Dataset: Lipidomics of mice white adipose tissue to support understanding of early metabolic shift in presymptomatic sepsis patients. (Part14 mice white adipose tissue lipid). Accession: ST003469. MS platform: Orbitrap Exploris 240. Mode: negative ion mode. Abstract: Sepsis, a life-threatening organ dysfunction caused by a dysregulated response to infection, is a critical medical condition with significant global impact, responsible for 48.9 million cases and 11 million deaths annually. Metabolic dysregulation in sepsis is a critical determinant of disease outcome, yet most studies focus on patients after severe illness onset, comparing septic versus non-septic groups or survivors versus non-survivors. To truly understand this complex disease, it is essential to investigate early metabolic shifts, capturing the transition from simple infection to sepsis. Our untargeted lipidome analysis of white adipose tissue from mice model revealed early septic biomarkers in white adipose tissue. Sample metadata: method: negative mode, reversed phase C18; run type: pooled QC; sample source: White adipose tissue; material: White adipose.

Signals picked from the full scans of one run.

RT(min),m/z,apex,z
2.94,823.063,3.7e5,-
2.94,754.036,3.2e5,-
2.95,521.082,1.2e6,1
2.95,709.078,8.6e5,1
2.95,684.155,7.7e5,1
2.95,1294.276,7.1e5,-
2.95,434.871,3.5e5,-
2.96,771.992,9.1e5,-
2.96,1315.195,6.7e5,1
2.96,795.031,5.9e5,-
2.96,757.027,5.1e5,-
2.97,748.115,1.1e6,-
2.97,796.028,6.1e5,1
2.97,699.123,3.5e5,-
2.97,776.105,2.9e5,-
2.98,742.051,4.6e5,-
2.98,767.154,4.2e5,-
2.99,655.068,1.8e6,1
2.99,701.074,3.8e5,-
2.99,752.080,3.1e5,-
3.00,954.281,1.3e6,1
3.00,964.310,1.0e6,1
3.00,518.142,7.0e5,1
3.00,749.113,5.0e5,-
3.00,702.075,3.5e5,1
3.00,781.094,3.3e5,-
3.01,935.356,7.2e5,1
3.01,445.275,5.6e5,1
3.01,486.159,4.5e5,-
3.01,633.076,4.3e5,1
3.03,505.051,2.6e6,1
3.03,502.223,1.9e6,1
3.03,791.123,1.5e6,1
3.03,473.270,1.2e6,1
3.03,476.086,7.2e5,1
3.03,265.148,5.0e5,-
3.03,1145.591,4.6e5,1
3.03,393.277,4.4e5,-
3.03,632.078,3.9e5,-
3.03,320.886,3.8e5,-
3.03,207.837,3.0e5,-
3.03,205.840,2.9e5,-
3.04,206.973,2.4e6,1
3.04,426.103,1.9e6,1
3.04,325.184,1.5e6,1
3.04,311.169,1.4e6,1
3.04,420.068,1.1e6,1
3.04,355.158,1.1e6,1
3.04,594.395,9.4e5,1
3.04,421.226,8.5e5,-
3.04,219.845,6.6e5,-
3.04,446.161,6.6e5,1
3.04,297.153,6.4e5,-
3.04,417.207,6.0e5,1
3.04,255.233,5.3e5,1
3.04,215.868,5.2e5,-
3.04,219.892,4.9e5,-
3.04,229.920,4.8e5,-
3.04,221.889,4.7e5,-
3.04,221.842,4.4e5,-
3.04,610.391,4.2e5,1
3.04,217.866,3.7e5,-
3.04,225.897,3.3e5,-
3.04,467.190,3.2e5,-
3.04,677.424,3.0e5,1
3.04,291.200,2.9e5,-
3.04,656.396,2.8e5,-
3.05,431.032,1.0e6,1
3.05,235.926,6.9e5,-
3.05,440.155,6.5e5,1
3.05,374.132,6.3e5,1
3.05,436.132,5.4e5,1
3.05,231.918,3.6e5,-
3.05,239.949,3.5e5,-
3.05,636.338,3.4e5,1
3.05,627.442,2.9e5,-
3.05,221.025,2.9e5,-
3.06,282.995,3.9e5,-
3.07,523.061,4.5e5,1
3.07,384.161,4.1e5,1
3.07,659.026,3.5e5,1
3.09,744.047,2.3e6,1
3.10,631.078,6.4e5,-
3.10,571.111,4.7e5,1
3.10,709.095,4.4e5,1
3.10,729.995,3.0e5,1
3.10,781.094,2.9e5,-
3.11,522.136,5.2e5,-
3.11,521.142,4.0e5,-
3.12,701.074,6.0e5,1
3.12,728.107,3.4e5,-
3.12,225.008,3.4e5,-
3.13,717.105,2.2e6,1
3.13,632.181,4.2e5,1
3.14,393.277,2.6e6,1
3.14,242.943,7.7e5,-
3.14,457.226,5.5e5,1
3.14,772.453,5.2e5,1
3.14,440.888,5.1e5,-
3.14,310.931,3.9e5,-
